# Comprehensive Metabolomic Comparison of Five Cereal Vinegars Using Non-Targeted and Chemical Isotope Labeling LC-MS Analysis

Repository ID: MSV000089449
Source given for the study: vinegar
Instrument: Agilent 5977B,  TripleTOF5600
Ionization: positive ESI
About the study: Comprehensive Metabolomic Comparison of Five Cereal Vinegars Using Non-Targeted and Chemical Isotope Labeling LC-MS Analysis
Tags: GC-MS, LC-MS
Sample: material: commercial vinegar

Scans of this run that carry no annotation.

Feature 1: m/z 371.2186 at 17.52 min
strong (>30%): 355.067 266.997 250.966
medium (5-30%): 371.224 281.050 268.979 265.019 248.982 222.936 207.034 149.047 144.102 129.053 73.048
weak (<5%): 285.012 252.949 178.964 133.014 70.070

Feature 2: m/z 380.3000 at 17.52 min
strong (>30%): 362.298 362.281 345.265 345.248 274.192 72.082
medium (5-30%): 220.125 153.125 148.081 135.070 133.067 129.072 111.078 91.056 81.079 81.067 70.070
weak (<5%): 128.058

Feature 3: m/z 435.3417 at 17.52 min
strong (>30%): 435.336 417.345
medium (5-30%): 417.233 400.312 399.329 389.170 381.314 363.191 275.189 247.196 231.167 214.146 213.166 137.058 72.083
weak (<5%): 151.040 81.067 79.059 77.041

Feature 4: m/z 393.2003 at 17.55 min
strong (>30%): 335.172 335.151 277.207
medium (5-30%): 357.089 287.161 277.178 247.086 231.216 211.069 173.136 151.027 150.028 149.087 149.013 145.065 137.089 121.101 119.082 107.085 95.084 91.048 55.059

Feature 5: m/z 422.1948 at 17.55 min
strong (>30%): 406.171 406.150 308.122 230.120
medium (5-30%): 377.171 334.131 292.087 275.098 264.099 247.099 245.122 232.076 208.100 204.091 201.081 116.075

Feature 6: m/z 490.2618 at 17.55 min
strong (>30%): 472.220 472.150 333.166 283.115 263.141 246.106 86.096

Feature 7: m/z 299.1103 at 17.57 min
strong (>30%): 299.107 283.044 267.017 250.997 211.089 211.057
medium (5-30%): 250.976 239.076 181.082 75.046 73.049 67.058
weak (<5%): 69.033

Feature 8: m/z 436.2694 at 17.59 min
strong (>30%): 124.038
medium (5-30%): 275.201 171.098 125.093
weak (<5%): 436.273 149.014

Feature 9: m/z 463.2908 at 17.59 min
strong (>30%): 445.215 417.243 337.215 313.234 253.137 237.121 170.056
medium (5-30%): 195.137 163.049

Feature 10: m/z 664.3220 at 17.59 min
strong (>30%): 664.318
medium (5-30%): 493.206

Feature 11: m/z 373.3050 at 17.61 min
strong (>30%): 373.308 357.069 338.285 268.994 252.966
medium (5-30%): 356.233 355.313 355.298 355.278 320.247 283.054 281.053 267.991 267.012 266.992 251.972 250.992 250.972 239.202 224.931 214.153 213.154 86.099 81.073 75.050 74.053 73.049 72.083

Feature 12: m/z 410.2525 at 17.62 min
strong (>30%): 392.224 302.168 175.082
medium (5-30%): 271.168 197.075 196.084 187.111 165.067 135.079 132.108 117.061 55.054

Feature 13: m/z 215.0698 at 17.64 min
strong (>30%): 144.056 141.068 115.053
medium (5-30%): 187.069 169.063 168.057 159.075 157.064 152.064 151.052 150.047 147.044 139.055 131.084 131.047 129.069 128.062 127.054 126.049 121.025 116.062 107.048 103.053 91.053 89.040 77.040 65.040 55.020

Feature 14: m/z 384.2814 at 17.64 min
strong (>30%): 367.272 366.197 196.080 181.094
medium (5-30%): 259.096 59.051

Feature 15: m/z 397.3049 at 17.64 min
strong (>30%): 397.303 379.303
medium (5-30%): 380.269 379.237 362.266 361.300 361.274 361.205 333.186 277.119 227.056 135.013 127.074 123.116 93.073 72.086
weak (<5%): 147.080

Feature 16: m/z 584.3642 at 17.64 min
strong (>30%): 259.218 165.122
medium (5-30%): 407.173 161.131 145.047

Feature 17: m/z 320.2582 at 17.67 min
strong (>30%): 320.258 302.247
medium (5-30%): 190.122 177.115 176.105 162.091
weak (<5%): 286.220 232.165 218.152 161.085 148.078 147.070

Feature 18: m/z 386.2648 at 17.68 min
strong (>30%): 227.176 86.098
medium (5-30%): 368.261 368.240 245.187 193.091 153.093 132.102
weak (<5%): 69.069

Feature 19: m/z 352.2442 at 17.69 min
strong (>30%): 352.241 266.167
medium (5-30%): 334.153 282.179 282.157 250.124 249.071 236.129 195.091 175.040 148.976 105.066 103.053 71.084
weak (<5%): 122.969

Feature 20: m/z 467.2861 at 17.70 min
strong (>30%): 317.126 280.161 259.202 181.097 160.132
medium (5-30%): 393.240 375.180 317.163 317.146 299.138 294.967 273.114 262.157 211.049 209.098 209.084 183.159 86.099 84.046 72.083 70.068
weak (<5%): 421.104 105.069

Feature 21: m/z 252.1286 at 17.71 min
strong (>30%): 252.130
medium (5-30%): 236.136

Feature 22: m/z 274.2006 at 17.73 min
strong (>30%): 201.048
medium (5-30%): 256.103 238.082 173.049 144.079 128.062 95.004 77.040
weak (<5%): 82.984

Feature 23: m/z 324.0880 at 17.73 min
strong (>30%): 283.060 265.050
medium (5-30%): 235.036 233.022 219.049 209.026 199.019 187.021 167.017 165.039 165.000 153.001 150.984 149.025 146.985 138.984 136.968 134.987 120.975 101.938 96.974 91.056 72.937
weak (<5%): 247.043 217.036 193.033 188.996 173.010

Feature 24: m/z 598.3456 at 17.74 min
strong (>30%): 562.293 374.183 374.168 370.273 370.222 369.234 251.132 191.071 174.158
medium (5-30%): 581.209 580.238 374.143 370.255 349.149 324.120 295.232 295.072 291.147 280.236 277.151 259.106 197.135 169.133 86.098 84.082 70.068

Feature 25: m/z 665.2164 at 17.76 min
strong (>30%): 647.303 635.199 441.144 440.154 440.136 439.146 393.114 241.085
medium (5-30%): 647.336 647.243 635.241 619.238 605.182 437.253 437.238 437.204 435.250 421.120 407.118 407.100 387.250 259.091 247.066 213.106 203.028 148.049 144.088

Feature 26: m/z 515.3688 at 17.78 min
strong (>30%): 287.251 287.220 174.153 86.098
medium (5-30%): 326.214 287.145 268.125 268.060 229.160 132.089

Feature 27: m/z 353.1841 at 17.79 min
strong (>30%): 353.185
medium (5-30%): 251.113 249.101 239.122 238.112 237.103 209.105
weak (<5%): 307.187 295.110 289.127 265.143 265.124 239.110 236.100 227.119 208.096 205.084 183.090 182.082 165.098 72.083

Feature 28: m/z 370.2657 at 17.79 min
strong (>30%): 324.108 184.080 169.141 169.132 153.069 86.100 81.039 70.068
medium (5-30%): 296.136 183.070 151.111 143.087 128.063

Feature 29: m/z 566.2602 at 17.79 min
strong (>30%): 566.254
medium (5-30%): 548.310 451.205 423.175 317.143 293.139 267.142 198.091 170.098

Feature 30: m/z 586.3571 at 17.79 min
strong (>30%): 376.222 229.157
medium (5-30%): 497.293 432.180 358.226 358.208 263.135 245.127 217.133 211.144 183.147 120.082 70.070
weak (<5%): 211.127 183.156

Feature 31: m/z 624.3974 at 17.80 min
strong (>30%): 299.207 213.124
medium (5-30%): 624.395 606.214 414.115 412.278 396.242 396.223 369.116 295.099
weak (<5%): 147.055 70.063

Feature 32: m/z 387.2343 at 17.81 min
strong (>30%): 387.230
medium (5-30%): 322.242 288.122 257.123 189.044 115.039
weak (<5%): 207.062 169.074 167.098 137.053

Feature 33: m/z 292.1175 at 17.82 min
strong (>30%): 274.221 246.161 190.089 133.075 108.044
medium (5-30%): 204.113 178.098 171.075 167.074 163.131 150.088 145.058 118.061 117.075 107.082 80.048 53.041
weak (<5%): 176.153 91.054

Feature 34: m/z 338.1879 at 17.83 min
strong (>30%): 224.123 223.106 222.102 195.087
medium (5-30%): 292.192 281.056 236.102 223.123 208.084 207.081 197.089 195.096 182.076 181.064 180.085 135.118
weak (<5%): 292.124 194.084 179.110 162.092 135.043

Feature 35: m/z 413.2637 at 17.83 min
strong (>30%): 395.306 395.266 377.282 279.238 253.154
medium (5-30%): 367.166 367.130 359.258 307.109 301.150 255.183 227.104 137.131 70.071 55.056
weak (<5%): 69.071

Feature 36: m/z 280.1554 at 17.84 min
strong (>30%): 150.028 149.023 86.098
medium (5-30%): 234.154 202.059 202.045 201.052 132.097 122.036 121.064 121.027 103.054 91.053 79.058 77.044 65.043
weak (<5%): 216.135 132.110 57.074

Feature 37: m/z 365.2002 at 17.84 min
strong (>30%): 220.131 72.082
medium (5-30%): 293.211 103.053 55.057
weak (<5%): 159.067 98.974

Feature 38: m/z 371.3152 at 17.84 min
strong (>30%): 266.999 250.967
medium (5-30%): 355.067 285.018 281.050 268.979 265.023 248.988 222.936 207.029 205.017 178.964 133.013 129.055 73.048
weak (<5%): 252.956 206.995 178.996 149.044 101.060 83.049

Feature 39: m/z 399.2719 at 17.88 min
strong (>30%): 399.269
medium (5-30%): 381.310
weak (<5%): 381.325 381.274 381.128 364.297 286.116 286.103 282.073 224.158 206.157 206.047

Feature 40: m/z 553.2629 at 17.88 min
strong (>30%): 553.264
medium (5-30%): 394.224 308.156 240.083 209.108 167.035 129.061 120.082 70.063 69.070
weak (<5%): 229.147

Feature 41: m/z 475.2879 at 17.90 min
strong (>30%): 475.288 429.175
medium (5-30%): 457.157 439.310 335.178 299.207 86.097

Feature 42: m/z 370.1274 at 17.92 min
strong (>30%): 324.126 199.085 199.068 183.079 152.062
medium (5-30%): 352.100 324.112 296.130 263.079 252.109 244.100 241.072 236.959 227.065 211.068 185.072 182.059 181.075 181.060 174.095 141.059 70.070 70.065
weak (<5%): 114.058

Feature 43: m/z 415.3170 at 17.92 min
strong (>30%): 415.322 397.326 397.302 379.300 361.299 361.280 332.250 257.186
medium (5-30%): 379.073 344.252 273.190 237.199 211.098 203.174 167.063 163.141 107.091 70.065
weak (<5%): 86.102 72.084

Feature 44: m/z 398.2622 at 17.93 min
strong (>30%): 398.267
medium (5-30%): 380.290 380.120 363.280
weak (<5%): 362.310 166.080 148.079

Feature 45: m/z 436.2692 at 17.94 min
strong (>30%): 124.041
medium (5-30%): 288.098 171.104 149.031 125.094 97.104
weak (<5%): 418.184 69.070

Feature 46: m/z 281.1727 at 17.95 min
strong (>30%): 281.174
medium (5-30%): 248.990 241.142 235.085 209.117 207.034 196.080 186.961 179.001 167.917 151.028 150.027 149.021 130.063 128.966
weak (<5%): 163.112 148.908 126.949 122.029 109.098

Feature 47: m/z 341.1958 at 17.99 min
strong (>30%): 325.152 297.139 295.130 277.107 247.042 229.042 171.089 167.082 165.072 152.067 91.057
medium (5-30%): 251.048 183.113 182.119 182.078 171.125 167.000 152.057 151.048 127.081 93.075 77.041 71.050

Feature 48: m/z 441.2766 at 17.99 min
strong (>30%): 441.277
medium (5-30%): 351.206
weak (<5%): 239.106

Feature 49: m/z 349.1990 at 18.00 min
strong (>30%): 349.196 295.229 277.215 93.073
medium (5-30%): 179.105 161.135 155.106 153.138 141.130 135.120 133.100 127.107 121.098 119.088 109.098 95.087 91.057 83.052 81.068 67.056 55.058
weak (<5%): 223.164 99.082 71.085

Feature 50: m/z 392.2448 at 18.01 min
strong (>30%): 149.023
medium (5-30%): 359.064 303.230 167.035 150.031 150.021 135.083 121.027 57.071
weak (<5%): 392.249 320.100 280.165 149.090 131.088 72.093 69.068

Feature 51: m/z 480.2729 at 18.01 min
strong (>30%): 295.229 287.157 277.219 155.104
medium (5-30%): 432.209 287.138 173.119 109.107 109.097 67.055
weak (<5%): 57.035
